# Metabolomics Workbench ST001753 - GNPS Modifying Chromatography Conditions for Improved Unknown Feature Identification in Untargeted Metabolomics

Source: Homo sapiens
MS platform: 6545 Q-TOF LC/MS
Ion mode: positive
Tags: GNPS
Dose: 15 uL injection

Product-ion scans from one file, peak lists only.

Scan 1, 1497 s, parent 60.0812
strong (>30%): 44.0499 45.0580
medium (5-30%): 42.0347 43.0178 60.0812
weak (<5%): 58.0648

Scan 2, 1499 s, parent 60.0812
strong (>30%): 44.0498
medium (5-30%): 43.0182 45.0576 60.0813

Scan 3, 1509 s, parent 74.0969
strong (>30%): 46.0657
medium (5-30%): 44.0500 45.0571 49.9870 55.9342 56.9343 74.0952

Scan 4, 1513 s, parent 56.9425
strong (>30%): 56.9421
medium (5-30%): 41.0268 55.0412

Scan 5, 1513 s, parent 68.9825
strong (>30%): 40.4952 41.0388 42.0350

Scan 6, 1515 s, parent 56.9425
strong (>30%): 56.9423
medium (5-30%): 41.0261

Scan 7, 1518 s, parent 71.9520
strong (>30%): 56.0494 57.0576 71.9521
medium (5-30%): 42.0344 44.0493 53.0384 55.0537 55.9344 55.9574
weak (<5%): 40.4332 41.0378 55.2832

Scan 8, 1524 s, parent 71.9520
strong (>30%): 42.0342 55.0545 56.0500 57.0575 71.9521
medium (5-30%): 41.0378 44.0505 55.9339 55.9569 69.9376
weak (<5%): 68.5715 70.0645

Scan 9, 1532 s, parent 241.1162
strong (>30%): 43.0186 79.0525 223.1273 241.1169
medium (5-30%): 57.0681 70.0635 81.0776 84.9586 113.0574 113.9633 135.9913 136.0758 140.9811 151.8575 155.0548 180.9913 194.8770 198.0840

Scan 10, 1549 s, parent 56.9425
strong (>30%): 56.9424
medium (5-30%): 42.0337

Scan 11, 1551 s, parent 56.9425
strong (>30%): 56.9424
medium (5-30%): 42.0332
weak (<5%): 40.0109 54.9373

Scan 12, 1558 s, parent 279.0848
strong (>30%): 261.0733 279.0839
medium (5-30%): 45.0340 109.0658 109.0981 161.0038 168.8660 173.0274 178.9785 188.9966 189.0204 190.0272 191.0697 207.1001 216.1160 219.0932 226.0471 239.0308

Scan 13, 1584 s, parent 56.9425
strong (>30%): 56.9423
medium (5-30%): 42.0348

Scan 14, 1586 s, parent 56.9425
strong (>30%): 56.9411
medium (5-30%): 42.0337

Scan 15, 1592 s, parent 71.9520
strong (>30%): 42.0347 55.0543 55.9573 56.0496 57.0578 71.9520
medium (5-30%): 43.0540 55.9344
weak (<5%): 40.2736 44.0492

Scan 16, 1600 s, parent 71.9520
strong (>30%): 55.9574 56.0490 57.0575 71.9519
medium (5-30%): 41.0391 42.0340 44.0496 53.0377 55.0553 55.9343 70.0662
weak (<5%): 43.9526

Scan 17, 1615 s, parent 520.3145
strong (>30%): 115.0557 159.0821 203.1092
medium (5-30%): 73.0641 86.0953 117.0922 160.0846 204.1119 247.1355
weak (<5%): 45.0334 89.0592 114.0591 115.0334 199.0936 264.2707 336.6553 347.6971 416.0298

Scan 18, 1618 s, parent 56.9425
strong (>30%): 56.9423
medium (5-30%): 42.0218 42.0338

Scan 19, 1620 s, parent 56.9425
strong (>30%): 56.9421
medium (5-30%): 42.0341
weak (<5%): 40.0266

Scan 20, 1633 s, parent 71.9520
strong (>30%): 57.0575 71.9520
medium (5-30%): 42.0337 43.0187 55.0539 56.0497
weak (<5%): 44.0501 53.0381

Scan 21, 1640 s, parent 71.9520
strong (>30%): 56.0491 57.0574 71.9519
medium (5-30%): 42.0340 43.0163 43.0542 44.0502 55.0549 55.9347 55.9566

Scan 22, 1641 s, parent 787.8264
strong (>30%): 787.8213
medium (5-30%): 695.2874 779.3166
weak (<5%): 53.0397 120.0814 550.2150 558.2429 572.1555 651.0606 662.6511 669.7838 670.1545 694.7861 695.7902 750.0533 757.7770 778.8153 779.8195

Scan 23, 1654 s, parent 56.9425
strong (>30%): 56.9426
medium (5-30%): 54.9374

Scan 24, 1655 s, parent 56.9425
strong (>30%): 56.9421
medium (5-30%): 42.0341

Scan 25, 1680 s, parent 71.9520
strong (>30%): 42.0342 55.0557 55.9352 56.0495 57.0579 71.9521
medium (5-30%): 44.0500 53.0391 55.9586
weak (<5%): 56.9804

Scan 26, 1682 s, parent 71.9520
strong (>30%): 42.0342 55.0547 56.0494 57.0577 71.9515
medium (5-30%): 44.0131 44.0497 55.9345 55.9573
weak (<5%): 57.0850

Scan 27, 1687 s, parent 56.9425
strong (>30%): 56.9419
weak (<5%): 42.0326

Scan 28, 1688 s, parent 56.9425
strong (>30%): 56.9413
medium (5-30%): 48.2993

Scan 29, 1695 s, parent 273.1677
strong (>30%): 164.8735 273.1671
medium (5-30%): 96.9374 125.0949 137.0773 142.0771 154.8952 156.9299 165.8750 168.8661 180.8661 182.8827 184.8597 201.1225 213.1592 227.9140 245.1841 257.0890

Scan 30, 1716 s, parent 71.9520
strong (>30%): 55.0546 56.0492 57.0576 71.9516
medium (5-30%): 42.0343 44.0500 58.0657
weak (<5%): 55.9315 57.3290

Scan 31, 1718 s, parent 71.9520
strong (>30%): 42.0343 55.0547 56.0497 57.0583 71.9526
medium (5-30%): 44.0137 44.0501 49.9524 53.9394 55.0051 55.9345 70.0664
weak (<5%): 53.0381 55.3792

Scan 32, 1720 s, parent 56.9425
strong (>30%): 56.9425
medium (5-30%): 41.0392 42.0340

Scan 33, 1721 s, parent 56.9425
strong (>30%): 56.9424
medium (5-30%): 41.0270 54.9377

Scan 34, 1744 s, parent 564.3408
strong (>30%): 115.0556 159.0820 203.1077
medium (5-30%): 70.0655 84.0801 89.0589 116.0680 117.0895 158.0847 160.0844 247.1348 391.8503 467.2739 495.3029 517.7861 564.3386
weak (<5%): 71.0489 177.1096

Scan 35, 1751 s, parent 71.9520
strong (>30%): 42.0347 55.9572 56.0504 57.0578 71.9518
medium (5-30%): 43.0184 44.0500 55.0540 55.9335
weak (<5%): 40.1209 40.1887 40.2043 53.0384 57.1567

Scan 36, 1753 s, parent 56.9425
strong (>30%): 56.9424
weak (<5%): 41.0269 42.0330

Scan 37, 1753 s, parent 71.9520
strong (>30%): 55.0545 55.9574 56.0499 57.0573 71.9518
medium (5-30%): 42.0347 43.9516 55.9344
weak (<5%): 41.0378

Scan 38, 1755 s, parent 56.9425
strong (>30%): 55.9346 56.9419
medium (5-30%): 56.0500 56.9651
weak (<5%): 55.9810

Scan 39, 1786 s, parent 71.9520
strong (>30%): 56.0491 57.0574 71.9520
medium (5-30%): 42.0339 44.0483 55.0547 55.9348 55.9573
weak (<5%): 42.9851 43.0420 56.1210

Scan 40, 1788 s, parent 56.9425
strong (>30%): 56.9422
medium (5-30%): 41.0273 41.0378 42.0350

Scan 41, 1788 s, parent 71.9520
strong (>30%): 42.0344 44.0501 55.0540 57.0576 71.9521
medium (5-30%): 53.0388 55.9341 55.9573 56.0490
weak (<5%): 41.0399 43.4612

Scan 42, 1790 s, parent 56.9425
strong (>30%): 56.9425
medium (5-30%): 41.0269 42.0335

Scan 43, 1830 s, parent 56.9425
strong (>30%): 56.9415
medium (5-30%): 41.0259 42.0344 54.9369
weak (<5%): 55.0270

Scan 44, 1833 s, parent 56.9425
strong (>30%): 56.9421
medium (5-30%): 42.0331

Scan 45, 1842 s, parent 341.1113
strong (>30%): 279.1084 323.0996 324.0733
medium (5-30%): 88.0387 107.0871 114.9623 209.1364 210.0455 269.1270 299.1395 307.0594 341.1129
weak (<5%): 69.0686 74.0612 153.0882 218.8133 221.0281 269.1498

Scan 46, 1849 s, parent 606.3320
strong (>30%): 166.0609 251.1497 549.7882 606.3303
medium (5-30%): 110.0709 175.1181 223.1554 234.1229 252.1518 437.2279 550.2896
weak (<5%): 86.0957 167.0644 235.1254 296.1503 438.2298 550.7898 597.3223

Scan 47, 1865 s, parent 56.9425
strong (>30%): 56.9426
weak (<5%): 41.0251

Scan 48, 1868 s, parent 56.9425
strong (>30%): 56.9425
medium (5-30%): 42.0328

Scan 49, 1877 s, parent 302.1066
strong (>30%): 256.0985
medium (5-30%): 162.0545 200.1068 214.0858 228.1024 242.0884 284.0923
weak (<5%): 136.0750 241.0895 257.0987

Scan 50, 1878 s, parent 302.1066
strong (>30%): 256.0983
medium (5-30%): 136.0753 162.0547 200.1074 214.0865 228.1037 284.0969
weak (<5%): 186.0907 188.0706 213.0946 238.0885 242.0942 257.0985

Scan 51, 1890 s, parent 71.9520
strong (>30%): 57.0571 71.9516
medium (5-30%): 42.0338 44.0499 55.0547 55.9338 55.9575 56.0496 70.0647
weak (<5%): 42.1588 43.0394 53.0365

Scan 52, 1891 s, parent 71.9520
strong (>30%): 44.0499 55.0546 55.9343 56.0489 57.0577 71.9519
medium (5-30%): 42.0338 55.9560
weak (<5%): 54.9186

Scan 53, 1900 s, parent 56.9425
strong (>30%): 56.9425
medium (5-30%): 41.0264
weak (<5%): 42.0341

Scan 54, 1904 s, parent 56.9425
strong (>30%): 56.9421
weak (<5%): 42.0345 54.9392

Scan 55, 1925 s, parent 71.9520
strong (>30%): 42.0343 55.0545 57.0578 71.9521
medium (5-30%): 44.0493 55.9342 55.9576 56.0503

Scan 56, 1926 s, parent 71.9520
strong (>30%): 42.0345 44.0496 55.0543 57.0576 71.9520
medium (5-30%): 43.9517 53.0392 55.9348 55.9583 56.0500 70.0636
weak (<5%): 40.1644

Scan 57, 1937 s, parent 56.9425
strong (>30%): 56.9421
medium (5-30%): 42.0328
weak (<5%): 41.0263

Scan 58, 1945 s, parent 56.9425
strong (>30%): 56.9422
medium (5-30%): 42.0346

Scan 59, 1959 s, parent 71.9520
strong (>30%): 55.0551 56.0493 57.0577 71.9518
medium (5-30%): 42.0343 55.9339
weak (<5%): 44.0491 55.0187

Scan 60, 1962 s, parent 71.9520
strong (>30%): 42.0338 44.0498 56.0493 57.0576 71.9517
medium (5-30%): 55.0546 55.9346
weak (<5%): 43.0358 70.0627

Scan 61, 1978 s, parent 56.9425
strong (>30%): 56.9421
weak (<5%): 41.0386 42.0327

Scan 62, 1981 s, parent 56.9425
strong (>30%): 56.9422
medium (5-30%): 54.9376
weak (<5%): 42.0349 53.0391

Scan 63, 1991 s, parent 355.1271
strong (>30%): 279.1117 323.1016
medium (5-30%): 44.0495 60.0550 109.0637 109.1030 144.0390 157.0034 180.0853 185.0690 209.0781 211.0489 226.0827 241.1079 253.0096 280.1147 296.0876 355.1251

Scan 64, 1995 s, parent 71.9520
strong (>30%): 42.0341 57.0574 71.9517
medium (5-30%): 44.0498 55.0533 55.9337 55.9577 56.0490
weak (<5%): 40.1408 41.0384 43.4536 56.1933 70.0658

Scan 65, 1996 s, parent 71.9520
strong (>30%): 57.0578 71.9517
medium (5-30%): 42.0342 55.0541 55.9342 55.9573 56.0495
weak (<5%): 44.9911 53.0403

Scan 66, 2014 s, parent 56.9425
strong (>30%): 56.9420
medium (5-30%): 42.0112 42.0349

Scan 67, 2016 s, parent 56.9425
strong (>30%): 56.9420
medium (5-30%): 42.0339

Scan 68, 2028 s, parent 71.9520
strong (>30%): 55.0545 57.0573 71.9514
medium (5-30%): 42.0342 42.0394 44.0503 53.9397 55.9339 55.9567 56.0503
weak (<5%): 45.0321 53.0379 56.5977 57.4335

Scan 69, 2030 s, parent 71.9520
strong (>30%): 71.9520
medium (5-30%): 42.0338 55.0541 55.9563 56.0496 57.0564
weak (<5%): 40.1055 44.0474 44.2732 53.0372 55.9361

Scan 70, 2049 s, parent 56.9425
strong (>30%): 56.9422
medium (5-30%): 41.0387 42.0340

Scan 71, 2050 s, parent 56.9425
strong (>30%): 56.9409
weak (<5%): 42.0330

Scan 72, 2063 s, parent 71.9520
strong (>30%): 55.0543 55.9347 56.0490 57.0579 71.9518
medium (5-30%): 42.0335 44.0502 55.9562
weak (<5%): 40.2680 40.3499 41.0387 47.3878 53.0390

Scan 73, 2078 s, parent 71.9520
strong (>30%): 42.0338 55.0542 57.0575 71.9519
medium (5-30%): 44.0497 55.9343 55.9575 56.0492 70.0642
weak (<5%): 57.3581

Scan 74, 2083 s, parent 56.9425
strong (>30%): 56.9425
medium (5-30%): 42.0347
